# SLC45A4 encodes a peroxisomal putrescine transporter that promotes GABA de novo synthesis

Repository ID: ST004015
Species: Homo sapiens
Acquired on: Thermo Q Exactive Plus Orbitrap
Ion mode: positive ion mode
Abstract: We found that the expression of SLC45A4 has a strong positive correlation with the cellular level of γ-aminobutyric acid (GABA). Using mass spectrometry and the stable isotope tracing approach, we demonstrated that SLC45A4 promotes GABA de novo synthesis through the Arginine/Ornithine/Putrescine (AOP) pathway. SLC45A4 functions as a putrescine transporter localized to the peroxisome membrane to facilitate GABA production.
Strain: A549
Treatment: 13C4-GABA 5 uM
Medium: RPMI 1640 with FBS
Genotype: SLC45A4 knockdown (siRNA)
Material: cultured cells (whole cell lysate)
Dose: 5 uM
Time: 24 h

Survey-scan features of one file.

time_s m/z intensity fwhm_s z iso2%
777 379.993 3.3e4 56 - -
778 502.973 3.8e4 41 - -
780 177.007 3.5e4 45 - -
780 189.159 3.0e4 19 - -
780 187.191 7.6e4 53 - -
780 398.904 4.2e4 52 - -
781 338.967 1.1e5 44 - -
781 420.970 9.1e4 47 - -
781 523.997 3.0e4 48 - -
785 300.937 2.4e5 275 - -
786 404.922 7.1e4 63 - -
786 322.919 1.1e5 241 - -
786 382.940 7.3e4 189 - -
787 240.916 4.8e4 252 - -
787 180.161 3.7e4 8 - -
793 180.161 2.9e4 5 - -
794 257.932 6.1e4 12 - -
794 284.870 3.1e4 20 - -
796 112.051 4.8e4 95 - -
800 262.888 4.4e4 19 - -
800 281.933 3.3e4 44 - -
801 259.951 3.8e4 34 - -
801 284.879 6.8e4 26 - -
801 262.897 1.4e5 28 - -
801 297.906 3.0e4 25 - -
802 183.965 3.1e4 20 - -
803 382.855 3.6e4 55 - -
803 204.913 3.2e4 19 - -
803 242.642 2.9e4 10 - -
806 161.128 1.1e5 13 - -
807 144.102 3.5e4 102 - -
810 344.227 2.9e4 586 - -
812 284.888 1.1e5 97 - -
815 382.865 5.0e4 38 - -
815 346.889 3.1e4 78 - -
817 220.925 1.4e5 124 - -
818 300.891 5.9e4 53 - -
821 306.870 4.6e4 90 - -
821 180.904 7.4e4 226 - -
823 340.883 5.1e4 88 - -
824 227.925 3.5e4 117 - -
827 179.128 3.1e4 380 - -
838 204.922 5.3e4 300 - -
838 310.912 4.1e4 313 - -
854 85.042 3.1e4 7 - -
854 183.102 2.9e4 108 - -
866 389.215 3.3e4 126 - -
886 261.109 1.0e5 395 - -
904 384.207 3.2e4 371 - -
906 373.175 3.7e4 59 - -
911 180.109 3.5e4 75 - -
914 265.955 3.7e4 108 - -
914 268.915 7.7e4 314 - -
915 408.938 3.5e4 52 - -
916 157.083 3.3e4 356 - -
917 302.973 2.0e5 129 - -
917 450.948 3.7e4 62 - -
918 368.945 4.9e4 75 - -
919 107.967 7.4e4 128 - -
920 189.970 4.1e4 102 - -
920 229.962 3.0e4 94 - -
921 344.900 4.5e4 239 - -
922 384.976 4.0e4 77 - -
932 173.078 3.3e4 92 - -
932 392.906 3.0e4 78 - -
935 247.004 1.1e5 133 - -
936 617.947 3.9e4 7 - -
937 706.080 4.1e4 3 - -
937 617.822 3.2e4 9 2 -
937 158.996 5.5e4 26 - -
939 117.114 3.9e4 75 - -
939 710.076 2.9e4 7 - -
939 286.942 8.7e4 97 - -
939 618.072 3.9e4 11 - -
940 166.667 1.1e5 19 - -
940 242.052 3.3e4 23 - -
941 177.007 3.9e4 21 - -
941 124.024 2.9e4 134 - -
941 426.987 1.7e5 77 - -
941 338.967 8.2e4 25 - -
941 114.128 6.4e4 23 - -
942 420.970 7.8e4 62 - -
942 260.044 4.9e4 17 - -
942 502.973 4.3e4 24 - -
942 218.033 1.2e5 25 - -
942 263.984 6.3e4 125 - -
942 201.026 5.8e4 26 - -
943 129.139 7.8e4 24 - -
943 184.045 6.7e4 24 - -
944 73.077 3.2e4 101 - -
944 187.191 7.8e4 22 - -
944 281.933 4.2e4 18 - -
944 188.117 3.5e4 81 - -
945 203.223 1.4e5 19 - -
945 259.951 5.0e4 13 - -
945 91.441 4.4e4 6 - -
945 142.035 3.0e4 54 - -
945 322.909 5.8e4 39 - -
945 85.041 3.0e4 10 - -
946 240.906 3.4e4 10 - -
947 90.092 1.1e5 627 - -
947 235.117 3.2e4 142 - -
947 164.920 2.4e5 224 - -
947 196.619 5.8e4 12 - -
947 236.944 3.0e4 47 - -
948 154.645 4.9e4 11 - -
948 168.154 1.1e5 12 - -
948 139.050 9.1e4 175 - -
948 234.170 6.5e4 146 - -
948 252.144 5.5e4 156 - -
948 262.888 3.2e4 20 - -
949 184.073 8.5e4 11 - -
949 206.138 8.3e4 164 - -
949 841.948 4.2e4 4 - -
949 195.624 3.7e4 12 - -
949 464.307 3.4e4 19 - -
949 193.130 1.3e5 11 - -
950 478.323 5.2e4 22 - -
950 134.081 1.0e5 161 - -
951 117.066 3.2e4 356 - -
951 239.665 7.9e4 22 - -
951 166.107 4.0e4 346 - -
951 85.042 3.4e4 7 - -
951 146.081 6.3e4 350 - -
953 174.112 3.1e4 452 - -
954 85.042 3.0e4 2 - -
955 262.906 1.9e5 39 - -
955 240.925 4.9e4 35 - -
955 266.123 3.6e4 132 - -
955 353.229 3.4e4 130 - -
955 328.936 3.2e4 275 - -
956 85.041 3.4e4 3 - -
957 185.117 3.4e4 158 - -
957 175.119 1.8e5 122 - -
957 156.077 9.4e4 57 - -
957 114.055 3.4e4 165 - -
958 85.042 3.4e4 4 - -
959 300.891 4.7e4 41 - -
959 350.217 4.7e4 123 - -
960 248.912 3.5e4 260 - -
960 149.128 3.3e4 58 - -
961 271.078 3.0e4 124 - -
962 246.933 8.5e4 293 - -
962 123.085 2.9e4 152 - -
962 186.912 1.7e5 375 - -
966 242.907 9.6e4 109 - -
971 266.897 3.0e4 153 - -
972 85.042 4.1e4 14 - -
973 220.925 1.7e5 102 - -
976 85.042 3.6e4 3 - -
980 147.076 3.1e4 132 - -
981 124.097 3.6e4 142 - -
982 280.175 4.9e4 142 - -
989 272.200 8.2e4 326 - -
993 85.042 4.0e4 32 - -
996 117.087 4.4e4 175 - -
998 422.289 4.3e4 192 - -
999 130.086 6.2e4 827 - -
1002 152.128 7.7e4 151 - -
1007 118.069 3.0e4 498 - -
1016 85.042 3.7e4 20 - -
1022 257.099 4.2e4 156 - -
1022 305.159 3.1e4 149 - -
1029 343.144 3.3e4 24 - -
1031 180.894 3.0e4 131 - -
1035 85.042 3.8e4 2 - -
1038 131.082 3.3e4 641 - -
1041 141.091 3.7e4 182 - -
1043 330.263 6.4e4 151 - -
1044 286.216 1.9e5 333 - -
1044 135.080 5.2e4 164 - -
1045 155.106 3.7e4 164 - -
1049 205.068 5.3e4 123 - -
1049 161.096 3.0e4 773 - -
1051 91.055 3.0e4 8 - -
1051 144.063 4.3e4 114 - -
1053 344.242 3.1e4 151 - -
1053 132.121 3.3e4 393 - -
1056 225.109 3.2e4 137 - -
1058 246.923 8.3e4 177 - -
1059 189.073 9.5e4 137 - -
1061 328.926 3.0e4 120 - -
1062 85.042 3.9e4 7 - -
1065 150.112 8.0e4 633 - -
1065 204.913 4.9e4 99 - -
1067 301.141 4.1e4 134 - -
1067 286.915 4.0e4 91 - -
1068 85.042 3.4e4 6 - -
1069 327.007 1.5e5 142 - -
1069 324.216 1.0e5 160 - -
1069 292.959 6.3e4 57 - -
1069 376.941 3.9e4 50 - -
1069 524.903 3.0e4 65 - -
1069 268.998 3.0e4 71 - -
1069 272.956 3.3e4 114 - -
1070 85.042 3.5e4 2 - -
1071 210.956 1.5e5 132 - -
1071 436.341 1.3e5 87 - -
1071 331.002 4.9e4 136 - -
1071 249.184 2.9e4 22 - -
1071 226.904 9.0e4 317 - -
1071 287.220 6.0e4 178 - -
1071 339.344 5.1e4 14 - -
1072 413.265 4.4e4 28 - -
1072 296.918 1.7e5 112 - -
1072 464.373 3.7e4 19 - -
1073 396.394 5.6e4 14 - -
1073 372.065 4.1e4 49 - -
1073 247.226 1.0e5 150 - -
1073 270.894 3.3e4 170 - -
1074 264.253 1.2e5 155 - -
1074 256.154 9.4e4 282 - -
1074 107.071 4.0e4 156 - -
1074 437.345 3.5e4 90 - -
1075 304.284 3.8e4 55 - -
1075 308.907 2.9e4 207 - -
1075 338.341 2.1e5 14 - -
1075 304.248 1.2e5 147 - -
1075 374.062 3.7e4 59 - -
1075 240.195 3.0e4 55 - -
1075 109.101 2.9e4 277 - -
1076 238.180 3.0e4 84 - -
1076 211.096 1.1e5 152 - -
1076 447.346 4.1e4 12 - -
1077 199.169 6.2e4 148 - -
1077 226.987 2.1e5 110 - -
1077 182.117 8.3e4 262 - -
1077 292.284 5.2e4 123 - -
1077 332.951 4.3e4 61 - -
1077 91.055 3.0e4 230 - -
1077 284.185 2.3e5 130 - -
1077 230.247 2.1e5 28 1 -
1077 85.042 3.3e4 7 - -
1077 169.122 2.9e4 162 - -
1079 237.196 6.4e4 36 - -
1079 378.921 3.3e4 65 - -
1080 172.133 5.0e4 170 - -
1080 186.149 3.4e4 167 - -
1081 285.188 3.6e4 90 - -
1082 294.938 5.6e4 75 - -
1082 253.179 2.9e4 122 - -
1083 184.133 3.2e4 502 - -
1084 326.377 4.7e4 17 - -
1085 400.903 3.5e4 71 - -
1085 610.183 3.2e4 13 - -
1086 162.091 4.6e4 46 - -
1086 684.201 4.6e4 17 - -
1086 202.943 3.4e4 96 - -
1088 212.935 3.6e4 184 - -
1088 316.920 1.1e5 76 - -
1088 181.133 4.5e4 252 - -
1088 262.165 4.3e4 218 - -
1088 332.894 3.3e4 82 - -
1088 198.149 3.2e4 494 - -
1089 332.330 4.0e4 16 - -
1089 304.299 6.6e4 12 - -
1089 526.882 4.7e4 70 - -
1090 685.202 2.9e4 16 - -
1091 380.900 9.6e4 78 - -
1091 244.263 5.0e4 16 - -
1091 266.923 3.5e4 72 - -
1091 154.122 3.3e4 209 - -
1091 356.913 2.9e4 68 - -
1092 284.331 3.2e4 19 - -
1092 318.900 1.6e5 126 - -
1092 156.138 1.2e5 185 - -
1093 760.218 3.2e4 17 - -
1093 758.220 5.8e4 17 - -
1094 698.253 3.4e4 18 - -
1094 402.882 5.6e4 79 - -
1094 759.221 4.2e4 16 - -
1095 274.910 1.9e5 194 - -
1095 252.928 3.3e4 88 - -
1096 486.864 3.1e4 74 - -
1096 358.918 4.9e4 84 - -
1098 334.874 3.1e4 203 - -
1099 464.882 3.5e4 73 - -
1100 832.238 3.1e4 19 - -
1101 422.884 3.4e4 53 - -
1103 274.936 6.3e4 177 - -
1104 214.253 3.0e4 20 - -
1107 116.126 4.2e4 47 - -
1108 202.180 1.5e5 83 - -
1110 292.876 4.1e4 182 - -
1110 290.884 3.1e4 233 - -
1110 186.221 3.0e4 32 - -
1112 340.881 7.0e4 188 - -
1112 112.095 3.9e4 45 - -
1114 312.891 2.9e4 92 - -
1115 431.383 1.3e5 78 - -
1115 156.149 3.0e4 48 - -
1116 139.123 1.1e5 51 - -
1116 157.133 7.9e4 49 - -
1118 113.108 2.3e5 211 - -
1120 75.100 4.0e4 72 - -
1121 273.253 3.7e4 92 - -
1122 322.185 2.0e5 111 - -
1122 432.387 3.5e4 66 - -
1126 416.373 8.0e4 104 - -
1127 149.013 5.5e4 67 - -
1127 388.211 2.1e5 110 - -
1127 176.164 3.1e4 73 - -
1128 158.190 5.8e4 37 - -
1130 136.112 2.9e4 86 - -
1132 224.881 3.0e4 167 - -
1133 329.243 3.7e4 73 - -
1133 408.285 3.5e4 73 - -
1134 238.201 1.9e5 114 - -
1136 389.214 5.2e4 103 - -
1136 323.189 3.2e4 77 - -
1139 229.198 3.3e4 138 - -
1140 149.117 3.4e4 206 - -
1145 336.310 5.8e4 107 - -
1145 296.242 5.4e4 151 - -
1145 168.102 5.3e4 855 - -
1145 288.289 1.4e5 226 - -
1146 208.934 4.1e4 138 - -
1147 324.237 3.1e4 262 - -
1149 189.019 2.9e4 110 - -
1149 124.076 5.8e4 189 - -
1150 220.169 2.9e4 175 - -
1151 230.916 4.9e4 157 - -
1152 110.060 3.8e4 213 - -
1154 244.263 2.9e4 121 - -
1155 339.344 3.8e4 104 - -
1158 358.200 3.4e4 174 - -
1158 240.180 1.3e5 203 - -
1159 196.154 1.7e5 139 - -
1159 182.190 3.5e4 58 - -
1159 214.983 3.1e4 155 - -
1162 177.148 5.5e4 201 - -
1163 309.282 3.0e4 287 - -
1165 144.174 1.1e5 93 - -
1166 274.273 3.0e4 189 - -
1169 247.154 3.2e4 201 - -
1173 316.320 2.9e4 167 - -
1175 322.258 3.0e4 214 - -
1185 289.292 3.0e4 180 - -
1188 359.887 3.6e4 175 - -
1188 532.160 3.1e4 203 - -
1188 308.206 2.9e4 103 - -
1201 168.138 3.1e4 243 - -
1210 182.139 3.0e4 210 - -
1212 165.925 3.1e4 189 - -
1215 81.045 9.3e4 223 - -
1224 101.079 3.0e4 61 - -
1225 116.107 1.5e5 204 - -
1226 247.884 3.3e4 193 - -
1227 103.131 4.8e4 41 - -
1232 204.939 2.9e4 155 - -
1234 382.890 3.1e4 178 - -
1238 116.143 4.3e4 45 - -
1243 178.134 4.7e4 43 - -
1249 181.033 6.0e4 82 - -
1250 271.889 3.3e4 202 - -
1253 338.901 5.2e4 164 - -
1258 133.076 6.8e4 35 - -
1259 277.921 4.6e4 124 - -
1265 89.116 4.3e4 39 - -
1287 128.143 6.3e4 27 - -
1292 73.077 9.9e4 30 - -
